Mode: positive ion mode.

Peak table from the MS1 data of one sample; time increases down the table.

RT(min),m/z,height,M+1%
17.78,609.607,6.3e1,-
17.78,615.550,5.0e1,-
17.78,581.574,5.0e1,-
17.78,671.616,4.8e1,-
17.78,687.655,4.6e1,-
17.78,565.535,4.6e1,-
17.78,518.457,2.6e1,-
17.79,624.636,8.8e1,-
17.79,578.563,7.2e1,-
17.79,554.557,6.4e1,-
17.79,568.578,6.0e1,-
17.79,645.605,5.7e1,-
17.79,589.543,5.2e1,-
17.79,639.651,4.2e1,-
17.79,551.529,3.6e1,-
17.82,541.198,9.7e1,-
17.82,102.031,9.5e1,-
17.82,301.882,9.1e1,-
17.82,190.980,6.2e1,-
17.82,100.011,5.1e1,-
17.83,284.912,8.6e1,-
17.83,313.903,5.7e1,-
17.83,272.889,5.3e1,-
17.83,303.885,9.4e1,-
17.83,270.887,8.7e1,-
17.83,244.881,3.8e1,-
17.83,178.992,3.4e1,-
17.84,137.966,3.9e1,-
17.84,166.986,3.0e1,-
17.84,516.734,2.3e1,-
17.87,213.889,8.8e1,-
17.87,239.891,7.0e1,-
17.87,140.959,4.4e1,-
17.87,446.711,3.0e1,-
17.87,394.751,2.4e1,-
17.88,253.907,7.0e1,-
17.88,425.761,5.9e1,-
17.88,396.738,5.7e1,-
17.88,312.806,4.5e1,-
17.88,558.661,2.4e1,-
17.88,525.680,2.3e1,-
17.88,254.911,7.7e1,-
17.88,353.831,7.2e1,-
17.88,342.807,3.9e1,-
17.88,429.734,3.8e1,-
17.89,131.932,5.4e1,-
17.89,172.958,4.4e1,-
17.89,458.737,3.8e1,-
17.89,174.956,3.6e1,-
17.89,217.865,3.4e1,-
17.89,293.855,2.7e1,-
17.89,214.893,2.4e1,-
17.89,133.928,2.2e1,-
17.90,114.970,4.7e1,-
17.90,199.984,3.3e1,-
17.90,124.957,2.2e1,-
17.92,169.978,6.0e1,-
17.92,262.860,3.8e1,-
17.92,420.782,3.3e1,-
17.92,126.957,2.4e1,-
17.92,304.886,2.2e1,-
17.93,453.778,3.2e1,-
17.93,126.963,2.9e1,-
17.93,408.782,2.8e1,-
17.93,201.004,2.1e1,-
17.94,112.958,5.6e1,-
17.94,110.520,2.8e1,-
17.94,405.790,2.3e1,-
17.94,149.956,3.3e1,-
17.95,147.969,5.7e1,-
17.96,133.970,2.4e1,-
17.96,144.986,2.4e1,-
17.97,171.993,6.6e1,-
17.97,210.926,5.1e1,-
17.97,350.868,2.9e1,-
17.97,146.977,2.3e1,-
17.99,385.824,5.8e1,-
17.99,185.959,4.5e1,-
17.99,144.982,2.9e1,-
18.00,386.826,3.1e1,-
18.00,185.921,2.4e1,-
18.02,114.966,6.3e1,-
18.02,310.848,5.2e1,-
18.02,236.945,2.8e1,-
18.02,306.866,2.3e1,-
18.03,111.976,9.1e1,-
18.03,338.843,4.6e1,-
18.03,223.911,2.3e1,-
18.03,410.764,2.2e1,-
18.04,142.968,5.5e1,-
18.04,249.388,2.4e1,-
18.05,131.968,2.8e1,-
18.05,125.470,2.3e1,-
18.05,263.864,2.2e1,-
18.05,414.742,5.0e1,-
18.05,185.961,3.8e1,-
18.06,334.875,5.4e1,-
18.06,185.918,2.2e1,-
18.07,115.967,4.4e1,-
18.09,334.872,5.9e1,-
18.10,408.789,3.1e1,-
18.10,165.448,4.1e1,-
18.10,303.880,2.9e1,-
18.10,275.893,2.6e1,-
18.10,112.015,2.6e1,-
18.11,159.968,6.0e1,-
18.11,363.792,2.9e1,-
18.14,338.846,4.9e1,-
18.14,334.867,4.7e1,-
18.15,112.956,3.8e1,-
18.16,143.963,3.8e1,-
18.16,414.747,5.0e1,-
18.16,143.959,4.1e1,-
18.16,131.971,2.4e1,-
18.17,139.965,7.0e1,-
18.17,287.887,5.1e1,-
18.17,408.780,4.4e1,-
18.18,111.971,6.0e1,-
18.18,287.892,5.1e1,-
18.18,234.948,4.8e1,-
18.18,112.959,4.6e1,-
18.18,145.935,3.5e1,-
18.19,114.967,7.4e1,-
18.21,142.963,7.3e1,-
18.24,100.506,2.2e1,-
18.25,363.790,3.4e1,-
18.26,186.961,5.3e1,-
18.27,154.986,4.4e1,-
18.28,414.744,2.8e1,-
18.28,259.884,2.4e1,-
18.29,334.880,2.6e1,-
18.31,263.867,3.8e1,-
18.31,310.849,2.6e1,-
18.32,118.945,3.0e1,-
18.32,234.945,2.6e1,-
18.32,408.778,2.5e1,-
18.33,117.936,3.0e1,-
18.34,145.956,2.2e1,-
18.35,112.958,2.6e1,-
18.38,143.960,4.9e1,-
18.39,159.968,3.3e1,-
18.41,135.947,2.1e1,-
18.43,258.886,7.4e1,-
18.45,182.975,3.0e1,-
18.46,263.868,2.8e1,-
18.49,338.843,2.4e1,-
18.51,139.967,4.4e1,-
18.52,258.887,5.5e1,-
18.53,145.936,3.8e1,-
18.56,135.948,2.4e1,-
18.59,182.983,2.2e1,-
18.63,258.884,4.2e1,-
18.63,142.965,3.9e1,-
18.63,186.959,3.3e1,-
18.66,128.954,4.8e1,-
18.74,142.961,3.6e1,-
18.74,146.939,3.0e1,-
18.75,139.964,3.1e1,-
18.76,143.960,3.9e1,-
18.81,100.934,2.3e1,13
18.82,146.941,2.8e1,-
18.82,258.891,2.5e1,-
18.90,145.932,4.0e1,-
18.91,139.964,2.1e1,-
18.95,146.938,2.7e1,-
18.95,186.959,2.3e1,-
18.97,142.962,2.2e1,-
18.98,135.948,3.3e1,-
18.99,145.935,4.7e1,-
19.06,117.936,4.6e1,-
19.06,143.962,3.3e1,-
19.10,135.944,3.5e1,-
19.15,118.945,5.6e1,-
19.15,135.946,4.3e1,-
19.16,143.958,2.8e1,-
19.18,186.961,2.4e1,-
19.20,107.952,2.6e1,-
19.23,113.966,5.8e1,-
19.28,135.947,3.4e1,-
